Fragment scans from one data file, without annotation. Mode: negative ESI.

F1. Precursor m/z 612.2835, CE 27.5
78.9591,3% | 96.9599,23% | 96.9691,4% | 116.9284,100%

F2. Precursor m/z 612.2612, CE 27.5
99.9257,3% | 116.9284,100%

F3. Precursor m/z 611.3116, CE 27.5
78.9591,5% | 96.9600,100%

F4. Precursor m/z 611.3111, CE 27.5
78.9589,7% | 96.9600,100%

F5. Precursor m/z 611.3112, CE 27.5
78.9590,5% | 96.9600,100%

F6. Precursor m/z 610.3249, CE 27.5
61.9883,100% | 536.3122,2%

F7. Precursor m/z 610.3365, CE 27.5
53.9961,14% | 56.0221,16% | 59.0137,23% | 79.0045,16% | 80.8935,16% | 211.1349,25% | 224.0680,19% | 293.2104,28% | 311.2211,73% | 536.2986,100%

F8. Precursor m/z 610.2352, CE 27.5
61.9883,100% | 610.2305,4%

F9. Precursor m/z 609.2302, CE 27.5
96.9599,4% | 135.0450,16% | 249.1243,100%

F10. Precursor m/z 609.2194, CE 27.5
59.0138,100% | 113.0248,2% | 165.0549,2% | 323.0920,2% | 324.0997,3% | 327.0868,7% | 339.0880,15% | 342.1109,9% | 354.1098,5% | 357.1342,19% | 369.1341,18% | 609.2262,2%

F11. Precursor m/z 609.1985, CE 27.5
68.9978,9% | 82.0318,10% | 153.0558,21% | 207.0665,15% | 208.0374,48% | 223.0615,37% | 252.1071,9% | 321.0759,38% | 336.1001,11% | 340.0933,14% | 355.1240,17% | 381.7692,9% | 442.6916,12% | 536.4254,11% | 609.1907,100%

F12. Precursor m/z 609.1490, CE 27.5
78.9589,6% | 96.9599,100% | 120.9965,6% | 225.0769,2%

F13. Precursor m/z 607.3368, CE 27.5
61.9883,100% | 289.9742,2% | 305.2485,4% | 306.2519,9% | 307.2529,4% | 308.2570,4% | 530.3217,2% | 533.3347,7% | 607.3391,8%

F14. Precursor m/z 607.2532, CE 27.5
56.9009,3% | 78.9589,29% | 97.0655,21% | 152.9956,88% | 193.1234,5% | 211.1338,21% | 223.0009,6% | 241.0126,20% | 243.1853,5% | 250.9765,4% | 419.3147,5% | 474.7214,5% | 607.2531,100%

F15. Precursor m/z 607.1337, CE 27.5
78.9592,2% | 96.9600,100%

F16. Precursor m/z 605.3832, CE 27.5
57.9997,2% | 165.1282,50% | 176.0714,3% | 247.2065,26% | 273.1859,13% | 291.1662,5% | 291.1966,100% | 313.1782,10% | 330.0145,3% | 605.3840,67%

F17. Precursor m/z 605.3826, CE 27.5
88.0036,3% | 93.0342,2% | 165.1282,61% | 244.1082,15% | 247.2068,39% | 273.1855,21% | 291.1966,100% | 313.1804,18% | 376.3782,2% | 605.3836,98%

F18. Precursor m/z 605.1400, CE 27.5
96.9600,100%

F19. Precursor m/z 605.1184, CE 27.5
78.9589,3% | 96.9600,100%

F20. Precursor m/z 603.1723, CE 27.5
78.9589,3% | 96.9599,100% | 96.9692,15% | 208.1086,3% | 252.0991,3% | 350.0709,9%

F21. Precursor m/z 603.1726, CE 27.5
78.9590,3% | 96.9600,100% | 96.9691,14% | 208.1096,2% | 252.0975,3% | 350.0704,7%

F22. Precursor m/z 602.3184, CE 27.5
61.9883,100% | 79.1554,3% | 92.1942,4% | 152.4679,3% | 247.5838,3%

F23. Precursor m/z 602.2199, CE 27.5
71.0014,7% | 78.9588,56% | 100.9332,7% | 141.9604,8% | 152.9960,67% | 178.8836,9% | 179.8917,27% | 196.8947,37% | 235.9166,15% | 305.2480,29% | 395.1488,7% | 582.9183,8% | 602.2169,100%

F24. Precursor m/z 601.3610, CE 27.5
59.0136,3% | 87.0086,100% | 98.0924,2% | 166.1517,2% | 333.1892,3% | 557.4656,2%

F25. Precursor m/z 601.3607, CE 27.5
87.0086,100% | 134.0370,3% | 149.0609,6%

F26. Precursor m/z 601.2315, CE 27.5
91.0635,12% | 137.8272,13% | 138.0251,11% | 148.0393,13% | 159.0559,16% | 177.0667,65% | 221.0596,12% | 312.1363,19% | 354.1829,13% | 534.7548,16% | 557.2401,100%

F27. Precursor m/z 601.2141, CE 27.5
59.0137,44% | 71.0137,43% | 72.9930,4% | 75.0087,35% | 85.0294,32% | 87.0087,15% | 89.0242,24% | 95.0137,4% | 97.0292,5% | 99.0086,12% | 101.0243,17% | 113.0244,59% | 119.0344,5% | 131.0346,11% | 153.0922,11% | 171.1031,6% | 173.0451,16% | 189.1279,4% | 215.0932,6% | 257.1035,4% | 557.2230,100% | 601.2111,60%

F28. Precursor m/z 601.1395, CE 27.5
78.9589,49% | 96.9600,55% | 96.9695,100% | 138.9801,4% | 259.0224,49% | 601.1410,12%

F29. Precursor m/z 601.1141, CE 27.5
96.9599,100% | 135.0451,7% | 161.0243,27% | 179.0349,33% | 341.0880,24% | 503.1407,29%

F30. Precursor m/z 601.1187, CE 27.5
78.9591,10% | 96.9599,54% | 96.9694,21% | 123.0445,2% | 135.0452,19% | 161.0243,94% | 167.0348,8% | 179.0349,96% | 259.0222,13% | 341.0877,67% | 503.1407,100%

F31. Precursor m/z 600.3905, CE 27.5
61.9884,2% | 332.4043,2% | 600.3901,100%

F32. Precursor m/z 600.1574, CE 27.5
61.9883,100%

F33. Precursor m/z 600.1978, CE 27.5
96.9599,3% | 125.0239,3% | 153.0015,4% | 180.9963,3% | 197.0456,2% | 219.0503,3% | 233.0930,19% | 265.1198,3% | 267.0807,20% | 293.1151,5% | 327.1021,100% | 600.1976,12%

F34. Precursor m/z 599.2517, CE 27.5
152.8859,19% | 166.0011,19% | 266.1060,86% | 284.1186,31% | 372.1351,27% | 599.2547,100%

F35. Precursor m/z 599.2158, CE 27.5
78.9590,4% | 96.9599,100% | 123.0451,4% | 150.0317,4% | 163.0395,4% | 177.0555,12% | 178.0273,9% | 193.0507,14% | 501.2499,5% | 581.2051,13% | 599.2140,11%

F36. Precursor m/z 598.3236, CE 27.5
82.9542,17% | 84.0089,100% | 264.8922,12% | 277.2173,55% | 306.7618,10%

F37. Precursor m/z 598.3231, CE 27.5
82.9541,10% | 83.0251,4% | 84.0089,89% | 99.9255,2% | 116.9284,100% | 123.9380,2% | 277.2171,41%

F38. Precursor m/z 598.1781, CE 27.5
61.9883,100%

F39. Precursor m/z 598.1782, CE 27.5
61.9883,100%

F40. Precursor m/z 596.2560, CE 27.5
59.0138,10% | 61.9883,100% | 71.0136,3% | 89.0245,2% | 101.0245,3% | 113.0245,2% | 137.0240,2% | 357.8959,2% | 552.2400,14%

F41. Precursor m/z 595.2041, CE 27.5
59.0137,40% | 68.9980,6% | 71.0138,22% | 73.0293,7% | 89.0243,25% | 101.0243,19% | 113.0244,14% | 138.0323,11% | 152.0116,20% | 153.0556,39% | 167.0348,27% | 176.0112,13% | 180.0426,7% | 191.0353,31% | 192.0427,17% | 193.0145,15% | 193.0501,14% | 207.0661,64% | 208.0377,35% | 223.0614,61% | 551.2355,33% | 595.2006,100%

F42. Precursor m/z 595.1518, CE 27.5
96.9600,4% | 122.0375,4% | 123.0450,36% | 150.0322,2% | 165.0555,100% | 253.0350,8%

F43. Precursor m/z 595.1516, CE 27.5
122.0370,4% | 123.0450,38% | 145.0291,4% | 147.0450,7% | 165.0555,100% | 253.0350,19%

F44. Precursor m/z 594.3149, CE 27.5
61.9883,100% | 69.0381,2% | 81.0838,2% | 121.0293,38% | 129.1032,4% | 196.0241,2% | 223.1452,3% | 224.1031,3% | 381.2877,4% | 403.4288,2% | 409.3732,2% | 503.3243,3% | 531.3152,18% | 539.5217,2%

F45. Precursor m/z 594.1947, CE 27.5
111.0447,2% | 125.0611,3% | 133.0296,3% | 135.0450,35% | 149.0604,13% | 161.0243,100% | 161.0449,3% | 179.0349,64% | 179.0558,7% | 193.0509,13% | 243.1023,2% | 258.1491,3% | 341.0879,55% | 414.1270,3% | 594.1945,42%

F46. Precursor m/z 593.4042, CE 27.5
193.0844,3% | 221.1159,10% | 267.1961,9% | 285.2071,100% | 289.1786,10% | 305.1745,8% | 307.1890,8% | 593.4032,55%

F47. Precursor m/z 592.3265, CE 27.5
99.0814,59% | 134.0088,10% | 139.8182,10% | 265.1517,12% | 293.2125,40% | 507.6154,11% | 518.2881,100%

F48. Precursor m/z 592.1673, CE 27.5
65.8901,2% | 73.0583,2% | 96.9598,3% | 107.0502,10% | 145.0260,3% | 149.0608,28% | 158.8348,2% | 177.0556,26% | 179.0350,49% | 195.0661,4% | 206.0821,16% | 211.1335,2% | 239.0560,100% | 241.0772,3% | 365.7881,3% | 394.0723,3% | 461.6785,3% | 548.1591,3%

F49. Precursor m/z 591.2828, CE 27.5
59.0136,6% | 71.0624,6% | 97.0489,7% | 99.8631,6% | 123.8949,6% | 136.0765,11% | 138.0920,67% | 161.0719,8% | 213.0653,8% | 215.0826,84% | 230.8250,7% | 233.0932,36% | 241.0983,89% | 259.1069,11% | 398.2068,10% | 561.2701,12% | 591.2849,100%

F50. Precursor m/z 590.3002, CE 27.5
99.9256,4% | 116.9284,100%

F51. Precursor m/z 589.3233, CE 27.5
75.0086,100%

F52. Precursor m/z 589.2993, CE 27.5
61.9883,100%

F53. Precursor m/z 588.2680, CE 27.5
61.9883,100% | 525.2753,2%

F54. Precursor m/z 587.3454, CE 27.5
59.0137,3% | 87.0086,100% | 107.0500,2% | 134.0374,4% | 135.0450,10% | 191.8019,2% | 196.0739,5% | 247.1447,6% | 499.3290,12%

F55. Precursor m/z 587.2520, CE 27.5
107.0502,11% | 134.0374,6% | 135.0451,100% | 139.1055,5% | 165.0556,10% | 176.1887,5% | 196.0732,6% | 451.9769,5% | 505.1613,5% | 513.7292,6% | 551.1921,11% | 563.6440,5%

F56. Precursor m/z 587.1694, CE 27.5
135.0451,52% | 165.0556,22% | 166.8895,11% | 337.0723,11% | 367.1183,58% | 454.7864,12% | 551.1887,100%

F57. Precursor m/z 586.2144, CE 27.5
61.9883,100%

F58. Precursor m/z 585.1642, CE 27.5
59.0138,22% | 71.0137,2% | 73.0294,2% | 96.9598,2% | 99.9257,6% | 100.9335,15% | 115.9206,18% | 116.9284,100% | 541.1780,5% | 541.2946,4% | 585.1646,37%

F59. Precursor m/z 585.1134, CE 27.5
96.9600,100% | 165.0558,4% | 487.1462,2%

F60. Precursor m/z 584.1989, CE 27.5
61.9883,100% | 540.1744,2%

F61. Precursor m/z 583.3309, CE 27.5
467.3148,5% | 469.3306,17% | 487.3432,100%

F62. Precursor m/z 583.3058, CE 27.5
59.0135,3% | 133.0535,7% | 134.0609,26% | 138.8793,3% | 160.0394,3% | 209.9084,3% | 223.1460,7% | 245.1283,4% | 247.1452,52% | 320.1175,3% | 342.1463,35% | 358.2138,7% | 385.2017,11% | 488.2575,25% | 533.3141,100% | 539.2851,5%

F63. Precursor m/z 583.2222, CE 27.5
78.9589,5% | 96.9599,100% | 150.0323,3% | 165.0554,4%

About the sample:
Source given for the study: Selaginella moellendorffii
MS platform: Q Exactive
Dataset: Reference metabolome of Selaginella moellendorffii, several tissues, redundant spectra removed
